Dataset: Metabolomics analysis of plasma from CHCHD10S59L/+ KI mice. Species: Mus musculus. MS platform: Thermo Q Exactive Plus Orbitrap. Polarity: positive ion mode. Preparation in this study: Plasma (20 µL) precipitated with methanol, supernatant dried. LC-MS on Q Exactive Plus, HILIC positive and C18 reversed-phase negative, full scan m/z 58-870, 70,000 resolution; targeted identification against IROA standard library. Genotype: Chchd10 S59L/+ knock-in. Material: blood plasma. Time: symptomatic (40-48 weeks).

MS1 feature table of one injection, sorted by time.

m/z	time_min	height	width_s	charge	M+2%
119.090	7.46	2.7e5	4	-	-
786.531	7.47	1.3e6	8	1	-
363.205	7.47	3.9e5	1	-	-
86.909	7.47	6.9e5	3	-	-
856.546	7.48	4.8e5	5	1	18
746.536	7.48	2.9e5	3	1	-
100.076	7.49	8.9e5	10	1	-
777.586	7.49	4.7e5	7	1	-
840.578	7.49	4.2e5	7	1	-
115.087	7.49	3.0e5	3	-	-
247.174	7.49	3.4e5	5	-	-
535.329	7.49	2.7e5	3	1	-
61.041	7.50	4.0e5	2	-	-
87.045	7.50	2.7e5	8	-	-
74.061	7.51	3.3e5	14	-	-
73.085	7.53	7.0e5	1	-	-
748.515	7.53	3.4e5	3	1	11
321.218	7.54	4.6e5	5	1	-
359.174	7.54	2.8e5	4	-	-
61.041	7.54	4.1e5	14	-	-
114.893	7.54	2.6e5	13	-	-
273.218	7.55	5.2e5	6	1	-
826.529	7.55	3.7e5	5	-	-
804.578	7.56	3.3e5	6	1	-
178.024	7.56	3.8e5	6	-	-
162.050	7.56	3.8e5	6	-	-
96.081	7.57	2.7e5	5	-	-
73.085	7.57	1.3e6	5	-	-
804.541	7.57	8.2e5	11	1	-
650.478	7.57	3.9e5	3	1	-
583.354	7.58	7.5e5	4	1	7
621.310	7.58	6.0e5	4	1	18
70.066	7.58	3.9e5	5	-	-
605.336	7.58	3.1e5	3	1	-
758.572	7.58	7.0e5	1	-	-
325.249	7.58	3.7e5	1	-	-
363.205	7.58	3.3e5	1	-	-
750.604	7.59	2.6e5	3	1	-
386.779	7.59	3.0e5	4	2	-
812.546	7.60	1.5e6	7	1	-
404.298	7.60	3.4e5	6	2	-
806.556	7.60	4.3e5	15	1	-
802.526	7.61	6.4e5	9	1	-
496.318	7.61	4.7e5	3	-	-
518.300	7.62	3.0e5	4	1	-
534.274	7.63	3.5e5	4	-	-
154.098	7.64	3.9e5	4	-	-
856.575	7.64	2.8e5	6	1	-
567.239	7.64	1.0e6	6	1	-
720.484	7.65	5.7e5	3	1	-
86.097	7.66	9.7e5	6	1	-
746.499	7.67	5.5e5	4	1	13
503.397	7.68	4.0e5	4	1	-
714.473	7.70	4.6e5	4	1	-
131.082	7.70	1.6e6	8	-	-
732.484	7.70	4.9e5	4	1	-
622.446	7.71	6.6e5	3	1	8
219.015	7.71	2.6e5	8	-	-
692.452	7.73	5.7e5	5	1	-
834.588	7.73	3.8e5	4	1	-
74.061	7.73	3.6e5	15	-	-
716.488	7.74	4.0e5	4	1	-
463.337	7.74	2.7e5	4	-	-
501.293	7.74	2.6e5	3	-	-
484.316	7.75	1.2e6	3	1	7
462.334	7.75	8.2e5	4	-	-
500.290	7.75	7.1e5	4	-	-
112.076	7.75	6.1e5	20	-	-
828.543	7.76	1.2e6	5	1	-
84.082	7.76	3.7e5	8	-	-
344.092	7.77	3.6e5	4	-	-
708.484	7.77	1.2e6	3	1	10
70.066	7.78	3.9e5	19	-	-
704.488	7.79	8.2e5	4	1	-
728.488	7.79	3.2e5	4	-	-
702.473	7.80	3.4e5	10	-	-
134.118	7.80	2.6e5	5	-	-
374.281	7.82	1.8e6	4	1	3
718.468	7.82	1.1e6	3	1	-
112.076	7.83	6.2e5	7	-	-
374.208	7.83	4.6e5	3	1	-
567.239	7.83	3.4e5	7	1	-
678.436	7.84	4.2e5	5	1	-
172.095	7.85	3.9e5	23	-	-
282.120	7.86	1.9e6	4	1	-
704.452	7.86	1.0e6	5	1	-
686.442	7.86	9.2e5	3	1	-
240.102	7.87	5.7e5	4	1	-
114.092	7.87	4.9e5	16	-	-
61.041	7.88	4.1e5	9	-	-
806.557	7.89	8.1e5	4	1	16
688.457	7.91	8.5e5	5	1	-
470.300	7.91	4.1e5	3	1	-
123.056	7.91	2.7e5	9	-	-
278.187	7.91	2.8e5	4	-	-
448.318	7.91	2.7e5	4	1	-
706.468	7.92	3.2e5	4	-	-
716.428	7.92	6.7e5	4	1	12
690.473	7.93	1.4e6	4	1	-
112.076	7.94	6.0e5	2	-	-
700.456	7.95	8.0e5	6	1	-
112.076	7.95	5.8e5	4	-	-
104.071	7.96	4.1e5	5	-	-
61.041	7.98	3.6e5	1	-	-
674.442	7.98	5.2e5	5	1	-
702.471	7.98	4.0e5	3	1	-
70.066	8.00	3.7e5	3	-	-
112.896	8.02	6.6e5	7	-	-
216.121	8.02	4.8e5	3	-	-
788.546	8.02	2.8e5	6	-	-
194.139	8.03	1.4e6	4	1	-
233.158	8.03	1.4e6	4	-	-
74.097	8.03	1.2e6	41	-	-
86.061	8.03	1.0e6	45	-	-
112.076	8.03	6.4e5	20	-	-
58.066	8.03	4.6e5	1	-	-
104.071	8.04	3.2e5	2	-	-
313.213	8.05	4.8e5	3	-	-
88.076	8.05	2.0e6	50	-	-
104.134	8.05	4.9e5	3	-	-
104.134	8.06	5.0e5	2	-	-
70.066	8.06	4.4e5	15	-	-
104.085	8.06	2.8e5	5	-	-
716.452	8.07	5.4e5	4	-	-
734.499	8.07	4.8e5	3	-	-
664.420	8.07	5.5e5	6	-	-
88.076	8.07	1.9e6	3	-	-
243.184	8.08	2.9e5	3	-	-
73.029	8.08	2.6e5	17	-	-
106.114	8.08	1.0e6	5	-	-
58.066	8.10	1.6e6	3	-	-
59.074	8.11	3.9e5	3	-	-
203.082	8.11	3.2e5	6	-	-
519.392	8.11	4.3e5	3	-	-
674.442	8.12	7.5e5	7	-	-
106.087	8.12	2.0e6	141	-	-
74.061	8.12	4.1e5	9	-	-
718.467	8.13	4.6e5	2	-	-
686.440	8.13	3.4e5	6	-	-
694.468	8.13	2.0e6	3	1	-
271.202	8.13	3.2e5	4	-	-
675.445	8.13	2.9e5	7	-	-
702.412	8.13	2.7e5	4	-	-
126.092	8.14	4.5e5	5	-	-
61.041	8.15	5.0e5	10	-	-
307.202	8.15	4.1e5	3	1	-
688.397	8.16	1.3e6	4	1	16
672.424	8.16	1.1e6	5	1	-
143.118	8.16	5.0e5	4	-	-
86.061	8.17	7.2e5	22	-	-
280.140	8.20	5.4e5	17	-	-
692.452	8.21	8.5e5	5	1	-
154.098	8.21	6.3e5	4	1	-
489.381	8.21	1.1e6	4	1	5
262.129	8.21	5.3e5	17	-	-
678.473	8.21	4.5e5	4	1	11
94.066	8.21	4.5e5	6	-	-
109.077	8.21	2.6e5	5	-	-
61.041	8.22	4.2e5	3	-	-
186.088	8.23	1.7e6	4	1	-
287.197	8.23	3.5e5	3	1	-
104.071	8.23	6.9e5	7	-	-
648.426	8.25	4.5e5	7	1	-
594.415	8.25	3.2e5	4	1	-
680.452	8.25	7.0e5	4	1	13
676.457	8.25	3.2e5	5	1	-
688.457	8.27	9.6e5	4	1	10
448.318	8.27	6.6e5	4	1	-
637.393	8.27	4.5e5	5	-	-
470.300	8.27	4.4e5	4	1	-
746.463	8.27	3.5e5	6	1	-
224.113	8.28	3.0e5	7	-	-
636.389	8.29	1.3e6	6	-	-
146.118	8.30	3.7e5	5	-	-
132.102	8.30	1.8e6	97	-	-
706.468	8.30	1.3e6	4	1	-
660.426	8.30	6.8e5	5	-	-
650.405	8.30	4.3e5	4	1	14
61.041	8.31	4.1e5	6	-	-
688.420	8.33	1.0e6	4	1	-
704.392	8.33	7.2e5	3	1	12
61.041	8.35	4.3e5	3	-	-
835.670	8.35	4.1e5	5	1	14
690.437	8.35	8.4e5	9	1	-
684.412	8.35	6.2e5	4	-	-
647.413	8.35	4.9e5	7	-	-
686.442	8.35	3.3e5	5	-	-
851.644	8.35	2.7e5	4	1	-
662.429	8.35	1.3e6	4	1	8
184.074	8.35	7.7e5	6	-	-
187.108	8.35	7.6e5	4	-	-
676.421	8.35	2.9e5	11	1	-
646.410	8.36	1.4e6	6	-	-
678.436	8.36	4.4e5	4	1	-
678.473	8.36	3.9e5	5	1	-
685.415	8.36	2.9e5	4	-	-
658.408	8.37	7.9e5	5	-	-
269.096	8.37	2.6e5	4	-	-
674.381	8.38	8.3e5	5	1	13
704.452	8.38	7.1e5	6	1	-
800.675	8.39	3.9e5	5	-	-
659.412	8.39	3.2e5	4	-	-
650.441	8.40	9.9e5	4	1	9
799.672	8.40	8.5e5	4	-	-
114.092	8.40	5.1e5	33	-	-
809.656	8.40	4.5e5	4	1	-
674.441	8.40	5.9e5	4	1	-
786.660	8.43	7.6e5	7	-	-
787.667	8.44	3.9e5	6	-	-
785.656	8.45	1.7e6	6	-	-
61.041	8.45	4.2e5	4	-	-
653.424	8.46	6.6e5	4	-	-
674.404	8.46	5.7e5	5	1	-
120.102	8.47	3.8e5	9	-	-
58.066	8.47	2.9e5	1	-	-
652.420	8.48	1.7e6	4	-	-
783.641	8.48	6.6e5	4	1	-
718.432	8.48	7.1e5	5	1	-
702.437	8.48	4.4e5	6	-	-
827.667	8.48	3.5e5	4	-	-
434.303	8.48	3.2e5	4	1	-
690.376	8.48	3.1e5	3	1	-
692.452	8.48	2.8e5	4	1	-
566.383	8.48	7.8e5	4	1	9
147.085	8.48	3.9e5	78	-	-
662.405	8.49	1.1e6	4	1	-
682.408	8.49	4.9e5	4	1	-
698.381	8.49	4.8e5	3	1	-
101.060	8.50	4.5e5	5	-	-
164.030	8.50	4.0e5	6	-	-
112.076	8.51	6.2e5	11	-	-
161.131	8.51	6.1e5	4	-	-
58.066	8.51	5.1e5	3	-	-
180.004	8.51	4.6e5	6	-	-
238.111	8.52	5.2e5	4	-	-
632.394	8.52	2.1e6	3	1	-
648.425	8.52	1.6e6	4	1	-
672.426	8.52	3.4e5	5	1	-
670.349	8.52	3.3e5	3	-	-
686.381	8.52	2.8e5	4	1	-
84.045	8.52	2.7e5	6	-	-
757.625	8.53	4.6e5	4	-	-
100.076	8.53	3.6e5	17	-	-
160.154	8.54	3.7e5	2	-	-
661.374	8.54	3.4e5	4	-	-
160.113	8.55	4.0e5	1	-	-
645.401	8.55	8.4e5	5	-	-
704.416	8.56	5.6e5	9	1	-
112.076	8.57	5.9e5	3	-	-
70.066	8.57	4.3e5	20	-	-
144.102	8.58	5.1e5	5	1	-
677.424	8.59	1.0e6	5	-	-
648.389	8.59	7.7e5	3	1	-
732.448	8.59	4.8e5	6	1	-
714.377	8.59	3.3e5	5	1	-
705.593	8.59	3.2e5	4	1	13
698.403	8.59	2.6e5	5	-	-
808.573	8.59	3.3e5	13	-	-
86.061	8.60	6.5e5	10	1	-
639.413	8.61	1.1e6	3	1	8
638.405	8.61	6.5e5	3	-	-
661.395	8.61	4.0e5	5	-	-
59.061	8.61	2.7e5	20	-	-
622.410	8.62	1.9e6	5	-	-
647.413	8.63	8.3e5	4	-	-
636.425	8.64	2.8e5	6	1	10
646.410	8.65	2.2e6	5	-	-
660.389	8.65	2.9e5	5	-	-
611.416	8.65	8.1e5	4	-	-
634.410	8.67	1.0e6	5	1	-
612.420	8.67	3.1e5	5	1	-
112.076	8.67	5.7e5	5	-	-
718.432	8.67	3.9e5	8	1	-
120.102	8.67	3.7e5	10	-	-
731.609	8.68	8.1e5	3	1	12
729.593	8.68	9.1e5	3	1	-
84.082	8.69	1.0e6	4	1	-
624.389	8.69	6.0e5	3	1	7
525.192	8.69	9.0e5	7	-	-
85.029	8.70	4.1e5	2	-	-
112.076	8.71	6.1e5	17	1	-
61.041	8.71	4.5e5	1	-	-
85.029	8.72	4.5e5	1	-	-
548.336	8.72	2.9e5	4	1	-
678.437	8.72	9.4e5	6	1	26
259.166	8.72	3.0e5	5	1	-
158.154	8.72	2.8e5	47	-	-
70.066	8.73	5.1e5	5	-	-
173.129	8.73	3.1e5	4	-	-
159.066	8.73	3.6e5	3	-	-
202.119	8.73	3.3e5	14	-	-
650.441	8.73	6.7e5	5	1	12
61.041	8.74	4.6e5	3	-	-
648.425	8.74	3.9e5	9	-	-
104.071	8.74	3.2e5	8	-	-
632.394	8.74	4.4e5	5	1	-
127.051	8.75	5.5e5	4	1	-
114.092	8.75	5.0e5	7	-	-
524.336	8.75	4.5e5	4	-	-
634.373	8.75	4.2e5	5	1	-
722.463	8.75	2.9e5	4	1	-
74.061	8.76	4.6e5	41	-	-
552.367	8.77	9.2e5	3	1	7
98.985	8.78	2.9e5	3	-	-
726.563	8.79	6.7e5	4	1	-
304.176	8.79	6.5e5	4	1	-
184.074	8.80	1.3e6	5	1	-
61.041	8.80	4.4e5	2	-	-
125.000	8.80	3.1e5	5	-	-
86.061	8.80	5.8e5	4	-	-
98.985	8.80	3.5e5	5	-	-
741.533	8.81	1.9e6	4	1	-
725.559	8.81	1.6e6	4	-	-
676.361	8.81	5.1e5	3	1	-
660.388	8.81	4.2e5	3	-	-
494.325	8.81	5.2e5	6	-	-
273.181	8.81	3.8e5	4	1	-
723.544	8.82	6.8e5	3	1	-
61.041	8.82	4.6e5	1	-	-
610.374	8.82	4.5e5	4	1	-
739.518	8.83	6.2e5	3	1	-
86.061	8.83	5.4e5	1	-	-
118.062	8.83	1.6e6	3	1	-
720.447	8.83	2.7e5	6	-	-
666.472	8.84	1.2e6	3	1	9
660.366	8.85	1.2e6	4	1	10
644.392	8.85	1.0e6	5	1	-
321.063	8.85	2.9e5	4	1	-
711.544	8.85	2.7e5	3	1	-
664.421	8.86	4.7e5	10	1	-
831.590	8.86	2.7e5	3	1	-
608.395	8.86	1.2e6	5	1	8
628.360	8.87	4.3e5	4	1	-
636.389	8.88	1.7e6	5	1	-
204.099	8.88	1.2e6	5	1	-
644.335	8.88	4.3e5	5	1	-
624.389	8.90	4.6e5	3	1	12
638.276	8.90	4.0e5	6	-	-
650.441	8.90	3.2e5	5	-	-
61.041	8.92	5.8e5	9	-	-
299.172	8.92	3.0e5	5	-	-
59.061	8.92	2.8e5	47	-	-
106.050	8.92	4.0e5	1	-	-
675.546	8.93	1.0e6	3	1	8
658.410	8.93	4.8e5	4	1	-
680.416	8.93	4.7e5	4	1	-
622.374	8.93	3.7e5	3	1	-
548.336	8.93	2.8e5	3	1	-
650.405	8.93	2.2e6	4	1	8
117.068	8.93	6.8e5	4	-	-
176.067	8.94	5.4e5	4	-	-
664.456	8.95	2.9e5	5	-	-
621.398	8.95	1.3e6	5	-	-
240.098	8.95	3.1e5	7	-	-
666.436	8.95	2.9e5	10	-	-
302.208	8.97	5.9e5	3	1	-
186.113	8.97	1.2e6	4	1	-
524.336	8.98	4.6e5	4	-	-
60.045	8.98	1.1e6	5	-	-
88.040	8.98	7.4e5	4	-	-
203.140	8.98	2.7e5	4	-	-
608.394	8.99	1.4e6	7	-	-
607.391	8.99	4.9e5	4	-	-
609.402	9.00	1.1e6	4	1	6
261.145	9.00	8.7e5	4	-	-
235.093	9.00	3.2e5	6	-	-
666.400	9.00	2.9e5	5	1	-
692.416	9.00	7.7e5	5	1	21
112.076	9.02	5.6e5	4	-	-
706.431	9.02	3.4e5	20	-	-
173.093	9.03	1.2e6	4	1	3
606.415	9.03	3.4e5	5	-	-
618.379	9.03	3.2e5	5	-	-
61.041	9.03	5.2e5	3	-	-
339.167	9.03	3.9e5	4	-	-
155.082	9.03	3.8e5	4	-	-
638.441	9.05	2.0e6	3	1	9
344.219	9.05	1.5e6	3	1	-
803.558	9.05	6.4e5	4	1	16
114.092	9.05	5.0e5	8	-	-
276.181	9.06	2.6e5	4	1	-
112.076	9.06	5.9e5	4	-	-
61.041	9.07	4.8e5	3	-	-
632.335	9.07	3.8e5	4	1	-
616.360	9.07	3.3e5	4	1	-
157.098	9.08	1.6e6	4	1	-
88.076	9.11	2.0e6	85	-	-
130.159	9.11	2.9e5	39	-	-
86.061	9.11	1.1e6	18	1	-
247.058	9.11	9.7e5	3	-	-
606.379	9.11	4.0e5	5	1	-
98.985	9.11	3.9e5	5	-	-
324.193	9.11	2.7e5	3	1	-
112.076	9.11	5.9e5	8	-	-
61.041	9.12	4.6e5	3	-	-
622.410	9.12	4.5e5	3	1	10
608.467	9.13	1.5e6	3	1	8
622.373	9.13	1.1e6	4	1	-
184.145	9.13	3.4e5	6	-	-
190.083	9.14	2.0e6	3	1	2
